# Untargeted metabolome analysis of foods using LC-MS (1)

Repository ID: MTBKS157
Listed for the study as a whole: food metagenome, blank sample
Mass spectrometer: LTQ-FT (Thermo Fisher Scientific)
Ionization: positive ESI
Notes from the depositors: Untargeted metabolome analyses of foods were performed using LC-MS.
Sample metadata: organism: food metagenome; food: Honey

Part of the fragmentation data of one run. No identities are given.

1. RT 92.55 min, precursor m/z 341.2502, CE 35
**MAJOR (above 25% of base peak)** 325.2760
**MINOR (below 25%)** 123.0501 / 259.0968 / 301.2996 / 307.2563 / 326.1804

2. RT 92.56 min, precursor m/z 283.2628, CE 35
**MAJOR (above 25% of base peak)** 247.1223 / 265.2664
**MINOR (below 25%)** 101.0643 / 109.1353 / 120.9385 / 126.9486 / 133.0421 / 148.9258 / 156.8455 / 163.0704 / 183.0345 / 185.1458 / 191.1375 / 196.9850 / 207.2009 / 222.7828 / 225.2198 / 229.0536 / 239.2199 / 252.0246 / 273.8633 / 274.7712

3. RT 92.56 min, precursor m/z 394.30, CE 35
**MAJOR (above 25% of base peak)** 127.0450 / 150.9173 / 282.9732 / 341.2463 / 348.1917 / 376.2814 / 377.0822
**MINOR (below 25%)** 138.0894 / 196.8155 / 251.0042 / 329.9757 / 358.0677

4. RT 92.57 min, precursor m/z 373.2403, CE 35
**MAJOR (above 25% of base peak)** 279.1064 / 281.2105 / 355.1847
**MINOR (below 25%)** 116.8859 / 170.9524 / 172.9548 / 182.9027 / 187.1790 / 197.0663 / 199.9086 / 211.2282 / 215.0391 / 251.0554 / 265.0323 / 304.8114 / 306.0563 / 311.1243 / 324.3875 / 328.9882 / 330.4037 / 337.3100 / 339.3022

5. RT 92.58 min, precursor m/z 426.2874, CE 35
**MAJOR (above 25% of base peak)** 336.3225 / 408.1153
**MINOR (below 25%)** 183.9089 / 191.1835 / 249.2596 / 266.1819 / 339.2283 / 358.8979 / 377.3523 / 380.7766 / 385.2376 / 390.3954 / 409.3307

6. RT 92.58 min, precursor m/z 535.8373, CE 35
**MAJOR (above 25% of base peak)** 345.1746 / 418.0128 / 492.3680 / 500.1230 / 505.2375 / 517.2449
**MINOR (below 25%)** 259.7463 / 306.9896 / 317.1935 / 346.1871 / 380.3780 / 389.1960 / 419.2303 / 437.7214 / 447.1460 / 475.3251 / 488.9704 / 491.5703 / 502.1838 / 502.8414 / 504.1379 / 518.7414

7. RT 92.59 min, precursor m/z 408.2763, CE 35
**MAJOR (above 25% of base peak)** 286.8632 / 359.0020 / 372.3172 / 373.2112 / 377.1344 / 390.2177 / 391.0960
**MINOR (below 25%)** 118.8743 / 173.0450 / 205.0173 / 208.9114 / 247.1751 / 249.1493 / 264.9530 / 273.1247 / 281.1272 / 318.9000 / 340.8331 / 343.1368 / 357.1272 / 391.7116 / 393.0248

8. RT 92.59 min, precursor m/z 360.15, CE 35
**MAJOR (above 25% of base peak)** 251.2744 / 325.0630 / 341.2635 / 342.1646
**MINOR (below 25%)** 162.8978 / 180.0359 / 197.1191 / 228.2233 / 233.2921 / 248.2673 / 252.2310 / 266.3161 / 275.2753 / 289.2679 / 293.0803 / 307.0925 / 311.0536 / 315.2899 / 324.3412 / 329.0907 / 332.2829 / 343.3363

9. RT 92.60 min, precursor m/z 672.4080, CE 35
**MAJOR (above 25% of base peak)** 655.3979
**MINOR (below 25%)** 255.1760 / 306.3547 / 369.0884 / 460.8803 / 466.5478 / 551.6245 / 568.3511 / 653.5049

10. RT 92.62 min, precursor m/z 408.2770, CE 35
**MAJOR (above 25% of base peak)** 243.2783 / 262.9558 / 359.1234 / 362.1395 / 380.4460 / 391.3326
**MINOR (below 25%)** 125.0488 / 147.1333 / 173.1328 / 182.9867 / 229.2407 / 297.3475 / 318.0526 / 318.7105 / 321.1041 / 364.9261 / 390.6870

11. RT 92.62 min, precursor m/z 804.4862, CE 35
**MAJOR (above 25% of base peak)** 787.3954
**MINOR (below 25%)** 309.3344 / 329.2776 / 395.1625 / 416.9529 / 549.1103 / 576.5638 / 633.2979 / 639.3196 / 678.1662 / 699.3504 / 714.4272 / 737.6097 / 768.0609

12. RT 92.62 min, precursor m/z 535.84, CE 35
**MAJOR (above 25% of base peak)** 337.0732 / 517.5549
**MINOR (below 25%)** 267.3099 / 306.3116 / 390.1265 / 407.2067 / 461.2414 / 462.2297 / 466.0580 / 475.4076 / 501.4622

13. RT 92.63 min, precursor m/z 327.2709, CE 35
**MAJOR (above 25% of base peak)** 297.0750 / 310.1855
**MINOR (below 25%)** 142.9908 / 200.0253 / 214.1040 / 279.2577 / 292.2171 / 310.9833

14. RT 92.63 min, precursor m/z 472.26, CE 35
**MAJOR (above 25% of base peak)** 185.1542 / 187.1474 / 244.1375 / 300.9062 / 331.2600 / 425.4264 / 434.3304 / 454.1259
**MINOR (below 25%)** 153.1366 / 261.1773 / 413.3780 / 429.3109 / 444.1325

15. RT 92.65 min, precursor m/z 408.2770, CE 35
**MAJOR (above 25% of base peak)** 251.1110 / 286.8094 / 341.3106 / 343.2462 / 359.0366 / 373.1707 / 377.2803 / 389.6873 / 391.2369 / 396.7213
**MINOR (below 25%)** 169.0487 / 204.0498 / 251.8180 / 263.7175 / 279.2341 / 284.7158 / 299.0812 / 306.2144 / 313.0330 / 314.2305 / 318.9700 / 328.1926

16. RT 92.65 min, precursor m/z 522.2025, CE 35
**MAJOR (above 25% of base peak)** 480.9009 / 487.0510 / 491.1301
**MINOR (below 25%)** 243.8625 / 248.2182 / 295.2692 / 367.1057 / 505.0817

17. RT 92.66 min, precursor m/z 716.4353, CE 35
**MAJOR (above 25% of base peak)** 699.3293
**MINOR (below 25%)** 225.0763 / 373.1919 / 396.8623 / 401.2602 / 411.2747 / 419.3016 / 551.4705 / 567.6077 / 595.4192 / 611.1829 / 653.1347 / 655.1204

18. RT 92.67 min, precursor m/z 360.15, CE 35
**MAJOR (above 25% of base peak)** 324.9206 / 341.2779 / 342.2415
**MINOR (below 25%)** 192.1312 / 233.0599 / 235.2216 / 247.3097 / 248.2433 / 251.2038 / 252.2284 / 258.1059 / 269.0886 / 293.2628 / 311.3844 / 315.0265 / 316.2339 / 343.1034 / 351.3112

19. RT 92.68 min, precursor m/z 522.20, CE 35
**MAJOR (above 25% of base peak)** 491.2457 / 503.9053
**MINOR (below 25%)** 250.1066 / 252.8966 / 283.0582 / 294.9581 / 307.1406 / 311.1180 / 323.3662 / 385.1666 / 409.1783 / 459.4828 / 464.2306 / 472.5568 / 477.3359 / 481.3552 / 485.3255 / 486.0187 / 490.5099 / 505.0990 / 507.3034 / 519.3307

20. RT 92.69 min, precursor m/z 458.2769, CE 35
**MAJOR (above 25% of base peak)** 386.8148 / 422.1116 / 440.3768
**MINOR (below 25%)** 152.9116 / 154.9518 / 211.1730 / 272.2307 / 385.6550 / 408.3888 / 409.1847 / 415.3571 / 421.3027 / 427.1841 / 439.6630 / 441.3458

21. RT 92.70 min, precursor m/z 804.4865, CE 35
**MAJOR (above 25% of base peak)** 787.4274
**MINOR (below 25%)** 231.2257 / 251.2045 / 265.1042 / 279.3341 / 309.2772 / 311.2220 / 313.1841 / 356.9457 / 373.2106 / 408.0947 / 417.0134 / 494.1514 / 598.5024 / 639.3951 / 641.6677 / 683.3188 / 709.8922 / 743.1084 / 757.4405 / 760.3301 / 786.3780

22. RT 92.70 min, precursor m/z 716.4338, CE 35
**MAJOR (above 25% of base peak)** 699.2010
**MINOR (below 25%)** 372.9880 / 417.1684 / 576.9689 / 595.2734 / 611.0773 / 655.2924 / 697.8644

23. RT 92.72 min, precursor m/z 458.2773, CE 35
**MAJOR (above 25% of base peak)** 263.0793 / 427.0382 / 439.5023 / 440.3450
**MINOR (below 25%)** 151.0632 / 161.1708 / 177.0836 / 188.8951 / 205.0877 / 240.9069 / 257.1497 / 279.2673 / 348.2306 / 356.4230 / 365.3640 / 375.0695 / 387.3770 / 389.2447 / 409.3864 / 412.2321 / 425.8579 / 441.2412

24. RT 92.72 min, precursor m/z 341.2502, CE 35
**MAJOR (above 25% of base peak)** 323.3195
**MINOR (below 25%)** 123.0568 / 135.1025 / 143.0703 / 172.9258 / 187.2079 / 211.1056 / 223.2354 / 245.0052 / 247.2698 / 295.1462 / 299.2551 / 305.3077 / 313.2359

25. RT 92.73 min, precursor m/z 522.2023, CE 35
**MAJOR (above 25% of base peak)** 490.9832 / 504.2878
**MINOR (below 25%)** 208.8009 / 241.2871 / 247.0911 / 265.1175 / 292.3490 / 358.3942 / 369.4315 / 372.1199 / 409.3458 / 438.2701 / 486.3898 / 487.2797

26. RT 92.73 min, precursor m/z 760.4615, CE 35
**MAJOR (above 25% of base peak)** 743.2068
**MINOR (below 25%)** 225.1706 / 264.9335 / 298.9294 / 309.1264 / 353.0533 / 373.2629 / 460.8807 / 505.1495 / 523.2645 / 532.8940 / 552.1999 / 637.4577 / 639.2187 / 655.2154 / 661.0737

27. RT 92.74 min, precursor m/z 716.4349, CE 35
**MAJOR (above 25% of base peak)** 699.4070
**MINOR (below 25%)** 225.0756 / 373.2565 / 399.3765 / 401.0581 / 417.4016 / 428.9764 / 479.4847 / 523.4854 / 535.9553 / 548.4379 / 552.1616 / 594.9824 / 595.5933 / 611.0161 / 612.3171 / 657.4337 / 680.5179 / 697.5604

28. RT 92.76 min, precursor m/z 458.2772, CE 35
**MAJOR (above 25% of base peak)** 320.2608 / 421.7096 / 427.1906 / 439.7985 / 440.5025
**MINOR (below 25%)** 179.1934 / 218.9839 / 238.1563 / 270.8348 / 295.9815 / 323.2109 / 354.1882 / 358.2608 / 385.3024 / 386.2985 / 398.6505 / 401.1766 / 402.3810 / 405.2644 / 408.3246 / 436.0309 / 441.4507

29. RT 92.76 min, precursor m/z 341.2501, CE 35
**MAJOR (above 25% of base peak)** 323.2390
**MINOR (below 25%)** 109.0328 / 131.1402 / 135.0675 / 136.9806 / 143.0599 / 149.1528 / 158.9143 / 169.0350 / 172.9419 / 186.9504 / 211.1679 / 247.1906 / 271.2479 / 287.2270 / 299.2921 / 305.2478 / 313.3523

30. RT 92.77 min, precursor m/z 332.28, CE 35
**MAJOR (above 25% of base peak)** 154.9730 / 279.1381 / 314.0575 / 314.9156
**MINOR (below 25%)** 124.8561 / 136.0760 / 150.1741 / 177.2068 / 178.9865 / 199.2049 / 219.1487 / 238.2041 / 283.2856 / 297.3366 / 300.8783

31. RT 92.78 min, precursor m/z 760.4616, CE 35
**MAJOR (above 25% of base peak)** 743.3016
**MINOR (below 25%)** 225.2465 / 269.0295 / 308.7169 / 373.2767 / 402.7052 / 426.9208 / 489.3665 / 567.2975 / 637.6943 / 639.3261 / 655.6567 / 685.8575 / 697.0246

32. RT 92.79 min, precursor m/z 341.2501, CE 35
**MAJOR (above 25% of base peak)** 323.2907
**MINOR (below 25%)** 121.0993 / 135.0026 / 143.0381 / 144.9605 / 169.0173 / 173.0832 / 187.0199 / 196.9784 / 210.9553 / 287.3315 / 295.3161 / 299.2662

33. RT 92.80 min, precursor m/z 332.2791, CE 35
**MAJOR (above 25% of base peak)** 279.3260
**MINOR (below 25%)** 110.9121 / 122.0751 / 125.0466 / 137.0885 / 154.8326 / 157.0518 / 196.8654 / 205.9958 / 213.0482 / 222.1162 / 233.2405 / 253.9551 / 283.2332 / 286.3008 / 288.0758 / 291.2113 / 297.3327 / 300.9983 / 304.2047 / 308.0561 / 315.3011

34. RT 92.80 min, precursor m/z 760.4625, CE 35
**MAJOR (above 25% of base peak)** 743.3720
**MINOR (below 25%)** 291.3638 / 309.2364 / 313.2690 / 339.3073 / 353.3995 / 373.2820 / 415.4380 / 445.0982 / 541.5737 / 595.1385 / 639.3672 / 699.3036 / 729.1663

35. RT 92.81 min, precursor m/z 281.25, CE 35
**MAJOR (above 25% of base peak)** 239.1068 / 245.2570 / 263.2463
**MINOR (below 25%)** 95.1050 / 106.8817 / 132.9555 / 135.0864 / 136.8642 / 169.0093 / 175.1480 / 183.1022 / 189.1346 / 200.0885 / 205.1883 / 219.1940 / 220.9362 / 223.0818 / 225.2781 / 234.9590 / 236.7802 / 260.2539 / 272.1764

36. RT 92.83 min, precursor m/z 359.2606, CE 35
**MAJOR (above 25% of base peak)** 251.2383 / 341.2546
**MINOR (below 25%)** 233.2292 / 247.1681 / 315.2449

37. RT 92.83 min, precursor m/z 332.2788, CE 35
**MAJOR (above 25% of base peak)** 123.1055 / 128.0731 / 189.0952 / 218.8913 / 223.1412 / 231.2422 / 243.0247 / 252.2136 / 274.8880 / 296.3478 / 297.2838 / 304.8904 / 314.2673 / 315.1259
**MINOR (below 25%)** 198.2474 / 227.1266 / 239.0167 / 240.9903 / 246.8262 / 253.2975 / 281.2922 / 283.3051

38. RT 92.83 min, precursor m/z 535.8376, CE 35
**MAJOR (above 25% of base peak)** 223.7393 / 373.9472 / 491.2879 / 518.4793
**MINOR (below 25%)** 475.2488

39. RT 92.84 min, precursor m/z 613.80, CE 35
**MAJOR (above 25% of base peak)** 267.2178 / 375.0798 / 405.1055 / 484.4489 / 491.9517 / 596.1732
**MINOR (below 25%)** 346.2578 / 354.9451 / 448.2600 / 493.4325 / 529.3585 / 553.0096

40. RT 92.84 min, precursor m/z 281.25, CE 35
**MAJOR (above 25% of base peak)** 239.2234 / 245.2691 / 263.1221
**MINOR (below 25%)** 95.0224 / 105.0956 / 120.8614 / 122.9993 / 124.8661 / 136.9837 / 148.9139 / 161.1845 / 175.0811 / 179.1111 / 182.8009 / 193.0393 / 196.9642 / 205.1601 / 218.9603 / 221.0527 / 235.2112 / 265.1536 / 272.7165

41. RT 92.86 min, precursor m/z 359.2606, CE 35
**MAJOR (above 25% of base peak)** 251.2696 / 341.2303
**MINOR (below 25%)** 247.3007 / 265.3009 / 315.2572

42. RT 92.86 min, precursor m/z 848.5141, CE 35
**MAJOR (above 25% of base peak)** 831.3693
**MINOR (below 25%)** 353.2842 / 368.0117 / 397.3890 / 503.7397 / 507.7185 / 524.3224 / 547.6403 / 548.7339 / 689.6217

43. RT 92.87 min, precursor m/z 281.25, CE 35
**MAJOR (above 25% of base peak)** 245.1894 / 263.1634
**MINOR (below 25%)** 92.8833 / 99.0635 / 109.0183 / 123.0516 / 126.9612 / 135.1718 / 139.1223 / 141.0344 / 147.1806 / 154.9594 / 161.0375 / 168.9379 / 174.9686 / 183.1522 / 189.0470 / 192.8306 / 197.0236 / 199.1733 / 223.1383 / 235.2979

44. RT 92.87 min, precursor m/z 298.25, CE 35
**MAJOR (above 25% of base peak)** 280.1756
**MINOR (below 25%)** 122.9491 / 140.0090 / 142.9418 / 153.0025 / 155.0165 / 162.1058 / 192.0426 / 196.9534 / 198.2139 / 207.7845 / 209.7915 / 221.0415 / 221.9568 / 236.8164 / 244.2279 / 271.2121 / 281.0781 / 289.7460

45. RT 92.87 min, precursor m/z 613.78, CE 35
**MAJOR (above 25% of base peak)** 226.8001 / 357.1469 / 403.2095 / 525.8952 / 594.9316 / 596.2696 / 596.9023
**MINOR (below 25%)** 187.0156 / 350.2476 / 354.9762 / 358.1180 / 471.1766 / 550.1680 / 552.1680 / 569.2079 / 577.2680

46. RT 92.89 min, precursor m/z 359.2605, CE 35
**MAJOR (above 25% of base peak)** 251.2733 / 341.2475
**MINOR (below 25%)** 233.2835 / 247.1949 / 265.2883 / 315.2528

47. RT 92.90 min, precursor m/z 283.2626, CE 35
**MAJOR (above 25% of base peak)** 265.1699
**MINOR (below 25%)** 95.0899 / 97.0417 / 100.9569 / 109.0704 / 121.0222 / 135.1196 / 149.0789 / 151.1180 / 163.1914 / 167.1187 / 178.0273 / 199.2053 / 212.9575 / 217.1412 / 225.0229 / 227.2559 / 228.9944 / 239.1756 / 241.9546 / 248.2412 / 273.8018

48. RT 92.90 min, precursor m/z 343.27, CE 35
**MAJOR (above 25% of base peak)** 325.3598
**MINOR (below 25%)** 135.0686 / 136.9527 / 146.9923 / 216.0277 / 243.0538 / 282.9254 / 284.2098 / 297.0979 / 302.1991 / 307.2809 / 311.6619

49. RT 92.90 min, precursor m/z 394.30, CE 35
**MAJOR (above 25% of base peak)** 246.9199 / 304.1667 / 343.7290 / 353.2500 / 359.2558 / 363.1856 / 373.6767 / 376.2216 / 377.1765
**MINOR (below 25%)** 151.1397 / 165.1979 / 221.1297 / 238.8167 / 279.9863 / 281.1920 / 287.1458 / 290.3065 / 312.7931 / 319.9467 / 341.1645 / 350.9489 / 357.6911

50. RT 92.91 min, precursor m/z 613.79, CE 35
**MAJOR (above 25% of base peak)** 355.2303 / 357.3546 / 553.2766 / 556.2929 / 577.3458 / 596.1285 / 606.8628
**MINOR (below 25%)** 253.1645 / 331.4002 / 356.4276 / 404.1205 / 523.1210 / 525.6520 / 535.5383 / 567.8341 / 570.2028 / 584.8328 / 597.2287

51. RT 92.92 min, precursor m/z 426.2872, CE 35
**MAJOR (above 25% of base peak)** 336.2918 / 339.1484 / 407.7371 / 408.4070
**MINOR (below 25%)** 135.1572 / 136.9955 / 184.1941 / 189.2208 / 201.2204 / 203.0475 / 245.0309 / 263.3253 / 267.0149 / 281.0608 / 282.0308 / 282.7344 / 293.2889 / 357.2856 / 366.3374 / 379.8342 / 391.2228 / 394.2558

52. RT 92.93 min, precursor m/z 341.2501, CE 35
**MAJOR (above 25% of base peak)** 325.2328
**MINOR (below 25%)** 137.1353 / 174.9930 / 249.1752 / 301.1531 / 307.1595 / 312.2591

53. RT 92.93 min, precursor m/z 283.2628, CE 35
**MAJOR (above 25% of base peak)** 247.2673 / 265.2809
**MINOR (below 25%)** 88.9368 / 96.8726 / 115.0601 / 121.1110 / 122.9472 / 126.9794 / 135.1596 / 137.1312 / 139.0056 / 148.9398 / 151.0385 / 157.1077 / 163.0704 / 165.0931 / 177.1071 / 207.0132 / 218.7570 / 224.9641 / 237.0422 / 239.1782

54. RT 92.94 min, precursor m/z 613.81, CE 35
**MAJOR (above 25% of base peak)** 356.0523 / 358.2963 / 456.1223 / 553.7973 / 568.1823 / 595.2909 / 596.2366 / 600.7539
**MINOR (below 25%)** 266.8106 / 269.2260 / 283.0689 / 331.3112 / 357.1950 / 361.0735 / 363.2053 / 389.4785 / 400.3345 / 462.4000 / 500.2071 / 514.1620 / 537.8065 / 577.5357

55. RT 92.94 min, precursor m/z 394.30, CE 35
**MAJOR (above 25% of base peak)** 376.1624
**MINOR (below 25%)** 140.8578 / 145.0054 / 149.8883 / 155.1719 / 156.9957 / 233.1671 / 233.8467 / 239.0894 / 252.1119 / 261.0023 / 274.1408 / 287.8742 / 304.0019 / 320.2421 / 336.9758 / 341.3116 / 345.2609 / 352.8096 / 353.4234 / 363.2801 / 377.3101

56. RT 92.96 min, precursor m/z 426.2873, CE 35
**MAJOR (above 25% of base peak)** 336.2985 / 408.2116
**MINOR (below 25%)** 147.1808 / 189.0330 / 239.2997 / 263.1536 / 281.2063 / 296.1472 / 313.2678 / 319.1475 / 348.6630 / 367.2855 / 372.3521 / 379.8985 / 382.3622 / 385.3036 / 390.8838 / 394.2448 / 397.6776 / 402.3343 / 409.3825 / 410.4549

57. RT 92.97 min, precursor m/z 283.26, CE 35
**MAJOR (above 25% of base peak)** 247.0795 / 265.3213
**MINOR (below 25%)** 97.0131 / 101.0446 / 108.9597 / 110.9148 / 114.9000 / 122.9525 / 125.0897 / 135.1432 / 149.1339 / 163.0411 / 165.0542 / 169.1751 / 191.1607 / 207.0596 / 212.9407 / 224.9982 / 232.0198 / 237.1514 / 241.1276 / 264.7169

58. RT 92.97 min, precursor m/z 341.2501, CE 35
**MAJOR (above 25% of base peak)** 325.1693
**MINOR (below 25%)** 166.1966 / 212.0855 / 224.8620 / 240.2403 / 247.2304 / 249.1065 / 307.3041 / 326.1308

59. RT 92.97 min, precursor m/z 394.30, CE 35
**MAJOR (above 25% of base peak)** 251.2001 / 345.1993 / 376.2674
**MINOR (below 25%)** 113.1300 / 146.9650 / 160.8912 / 177.1810 / 190.0066 / 230.8423 / 304.0671 / 311.3396 / 351.3020 / 358.8898 / 377.0902

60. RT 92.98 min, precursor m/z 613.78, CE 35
**MAJOR (above 25% of base peak)** 596.2652
**MINOR (below 25%)** 269.1387 / 282.7810 / 305.3214 / 357.2334 / 357.9056 / 450.0461 / 511.0849 / 542.0455 / 586.5924
